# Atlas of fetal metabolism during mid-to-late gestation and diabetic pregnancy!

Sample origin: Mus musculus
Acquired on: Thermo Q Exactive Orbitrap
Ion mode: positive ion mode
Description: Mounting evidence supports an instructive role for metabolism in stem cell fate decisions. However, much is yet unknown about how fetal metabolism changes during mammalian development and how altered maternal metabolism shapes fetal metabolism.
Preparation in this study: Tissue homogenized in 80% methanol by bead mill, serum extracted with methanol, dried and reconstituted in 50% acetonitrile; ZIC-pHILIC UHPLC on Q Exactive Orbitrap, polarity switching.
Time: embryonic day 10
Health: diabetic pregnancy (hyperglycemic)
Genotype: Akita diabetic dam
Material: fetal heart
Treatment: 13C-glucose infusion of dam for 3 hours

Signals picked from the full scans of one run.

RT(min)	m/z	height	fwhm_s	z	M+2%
11.71	212.176	5.1e4	66	-	-
11.71	196.117	4.0e4	38	-	-
11.71	212.114	2.1e4	21	-	-
11.71	171.185	5.8e3	42	-	-
11.71	186.944	5.8e3	45	-	-
11.71	76.040	4.8e3	38	-	-
11.77	128.953	2.7e4	84	-	-
11.77	256.058	1.5e4	84	-	-
11.77	242.999	1.5e4	84	-	-
11.77	172.110	5.9e3	62	-	-
11.77	118.120	5.6e3	49	-	-
11.77	324.898	5.4e3	28	-	-
11.83	212.019	6.3e4	28	-	-
11.83	234.000	3.8e4	24	-	-
11.83	163.032	7.4e3	84	-	-
11.83	320.926	6.9e3	31	-	-
11.83	280.934	6.8e3	35	-	-
11.83	249.974	6.4e3	14	-	-
11.89	229.045	9.6e3	24	-	-
11.89	168.946	8.5e3	73	-	-
11.89	120.972	7.6e3	63	-	-
11.89	404.864	6.2e3	28	-	-
11.89	487.212	6.0e3	18	-	-
11.95	212.014	5.7e4	28	-	-
11.95	186.961	1.1e4	14	-	-
11.95	203.955	9.8e3	80	-	-
11.95	219.983	9.7e3	70	-	-
11.95	302.916	7.4e3	28	-	-
11.95	166.049	5.7e3	180	-	-
11.95	86.097	5.0e3	24	-	-
11.95	326.887	5.0e3	25	-	-
12.01	325.159	2.2e4	32	-	-
12.01	122.006	1.3e4	80	-	-
12.01	297.961	1.1e4	42	-	-
12.01	193.001	1.0e4	197	-	-
12.01	202.957	8.0e3	39	-	-
12.01	203.150	6.9e3	21	-	-
12.01	162.907	6.5e3	21	-	-
12.01	242.949	6.2e3	24	-	-
12.01	184.966	5.4e3	18	-	-
12.07	246.921	9.5e3	35	-	-
12.07	171.120	5.4e3	32	-	-
12.18	84.081	2.1e4	14	-	-
12.18	104.074	9.0e3	72	-	-
12.24	212.011	5.5e4	34	-	-
12.24	212.139	2.3e4	44	-	-
12.24	230.197	9.7e3	34	-	-
12.24	72.081	9.6e3	37	-	-
12.24	172.169	7.3e3	470	-	-
12.24	536.163	6.8e3	225	-	-
12.24	198.149	5.5e3	66	-	-
12.30	147.092	1.4e5	14	-	-
12.30	147.106	1.3e5	17	-	-
12.30	147.159	1.0e5	24	1	-
12.30	212.059	1.0e5	38	1	-
12.30	213.094	6.9e4	47	-	-
12.30	147.064	6.0e4	24	-	-
12.30	147.120	5.8e4	30	-	-
12.30	147.101	2.3e4	30	-	-
12.30	147.124	2.0e4	24	-	-
12.30	212.114	1.7e4	27	-	-
12.30	273.068	1.4e4	30	-	-
12.30	311.034	1.3e4	41	-	-
12.30	293.067	1.3e4	30	-	-
12.30	324.062	1.2e4	37	-	-
12.30	431.011	1.2e4	17	-	-
12.30	225.051	8.7e3	30	-	-
12.30	354.284	8.5e3	212	-	-
12.30	166.143	8.4e3	388	-	-
12.30	239.148	7.5e3	65	-	-
12.30	186.185	6.9e3	65	-	-
12.30	124.041	6.9e3	124	-	-
12.30	153.050	6.7e3	258	-	-
12.30	447.345	6.2e3	218	-	-
12.30	127.086	5.4e3	65	-	-
12.30	323.169	5.1e3	38	-	-
12.35	293.217	2.6e5	20	1	-
12.35	147.118	1.4e5	24	-	-
12.35	147.117	9.3e4	20	-	-
12.35	315.157	8.0e4	34	1	-
12.35	146.165	7.9e4	31	1	11
12.35	84.081	7.7e4	24	-	-
12.35	315.199	6.6e4	20	-	-
12.35	147.104	5.0e4	24	-	-
12.35	147.089	5.0e4	24	-	-
12.35	267.071	4.9e4	34	-	-
12.35	129.102	4.8e4	27	-	-
12.35	147.137	4.5e4	24	-	-
12.35	315.187	4.1e4	27	1	-
12.35	267.112	3.8e4	34	-	-
12.35	289.053	3.4e4	37	-	-
12.35	251.134	3.4e4	41	-	-
12.35	147.122	3.3e4	30	-	-
12.35	147.087	3.2e4	34	-	-
12.35	212.053	3.1e4	90	-	-
12.35	212.136	3.0e4	52	-	-
12.35	210.108	2.6e4	30	-	-
12.35	317.217	1.8e4	20	-	-
12.35	369.055	1.8e4	30	-	-
12.35	359.163	1.8e4	24	-	-
12.35	382.199	1.7e4	27	-	-
12.35	404.205	1.6e4	37	-	-
12.35	413.163	1.5e4	24	-	-
12.35	231.069	1.5e4	41	-	-
12.35	204.134	1.5e4	20	-	-
12.35	385.243	1.5e4	20	-	-
12.35	239.098	1.5e4	34	-	-
12.35	291.078	1.3e4	30	-	-
12.35	475.168	1.3e4	16	-	-
12.35	397.191	1.3e4	16	-	-
12.35	435.158	1.3e4	20	-	-
12.35	296.257	1.0e4	69	-	-
12.35	347.073	9.7e3	27	-	-
12.35	130.103	9.6e3	20	-	-
12.35	387.029	9.5e3	31	-	-
12.35	288.288	9.4e3	27	-	-
12.35	118.050	9.3e3	44	-	-
12.35	299.257	8.9e3	217	-	-
12.35	197.153	8.9e3	114	-	-
12.35	246.242	8.7e3	120	-	-
12.35	74.024	8.5e3	20	-	-
12.35	316.284	7.9e3	96	-	-
12.35	118.072	7.7e3	207	-	-
12.35	236.112	7.4e3	409	-	-
12.35	163.075	7.3e3	430	-	-
12.35	387.179	7.3e3	27	-	-
12.35	113.071	7.3e3	66	-	-
12.35	392.286	7.2e3	378	-	-
12.35	237.123	7.2e3	44	-	-
12.35	170.092	7.2e3	17	-	-
12.35	127.075	6.6e3	52	-	-
12.41	191.076	1.7e5	34	1	-
12.41	148.110	1.5e5	27	1	-
12.41	191.102	1.3e5	27	1	-
12.41	212.014	4.9e4	20	-	-
12.41	185.068	4.3e4	20	-	-
12.41	337.181	3.2e4	20	-	-
12.41	340.189	2.8e4	20	-	-
12.41	331.164	2.3e4	24	-	-
12.41	195.091	2.1e4	30	-	-
12.41	207.091	2.0e4	34	-	-
12.41	112.076	1.5e4	30	-	-
12.41	207.050	1.4e4	30	-	-
12.41	477.269	1.3e4	16	-	-
12.41	337.169	1.3e4	24	-	-
12.41	429.141	1.1e4	20	-	-
12.41	317.074	9.4e3	40	-	-
12.41	271.085	9.2e3	27	-	-
12.41	269.096	8.8e3	20	-	-
12.41	229.074	8.3e3	27	-	-
12.41	306.180	6.3e3	82	-	-
12.41	156.138	6.0e3	27	-	-
12.41	251.128	5.4e3	23	-	-
12.46	147.107	1.5e5	24	-	-
12.46	173.109	7.3e4	34	-	-
12.46	147.098	2.9e4	24	-	-
12.46	226.086	2.8e4	37	-	-
12.46	147.126	2.8e4	24	-	-
12.46	212.078	2.2e4	61	-	-
12.46	212.050	2.2e4	68	-	-
12.46	212.068	1.9e4	47	-	-
12.46	261.105	1.6e4	37	-	-
12.46	423.182	1.6e4	27	-	-
12.46	157.122	1.4e4	588	-	-
12.46	172.112	1.3e4	30	-	-
12.46	353.146	1.2e4	24	-	-
12.46	402.163	9.4e3	27	-	-
12.46	136.075	9.1e3	148	-	-
12.46	220.181	9.0e3	493	-	-
12.46	260.109	8.6e3	23	-	-
12.46	194.094	7.8e3	24	-	-
12.46	371.044	7.6e3	27	-	-
12.46	183.138	7.4e3	137	-	-
12.46	211.169	7.1e3	310	-	-
12.46	174.149	6.9e3	381	-	-
12.46	331.051	6.8e3	20	-	-
12.46	150.026	5.7e3	189	-	-
12.46	159.101	5.5e3	44	-	-
12.46	94.065	5.1e3	134	-	-
12.52	174.123	3.6e4	20	-	-
12.52	209.074	2.8e4	41	-	-
12.52	266.078	1.8e4	41	-	-
12.52	267.058	1.7e4	41	-	-
12.52	426.239	1.3e4	75	-	-
12.52	295.092	1.2e4	30	-	-
12.52	242.157	9.6e3	526	-	-
12.52	153.127	9.1e3	201	-	-
12.52	427.039	8.1e3	27	-	-
12.52	149.059	8.1e3	416	-	-
12.52	128.082	7.5e3	148	-	-
12.52	213.123	7.3e3	179	-	-
12.52	129.091	7.1e3	457	-	-
12.52	249.067	7.0e3	37	-	-
12.52	421.321	6.1e3	103	-	-
12.57	246.180	1.1e5	24	1	-
12.57	319.063	8.8e3	34	-	-
12.57	283.036	8.2e3	34	-	-
12.57	144.138	7.9e3	463	-	-
12.57	185.153	7.5e3	440	-	-
12.57	342.201	6.2e3	27	-	-
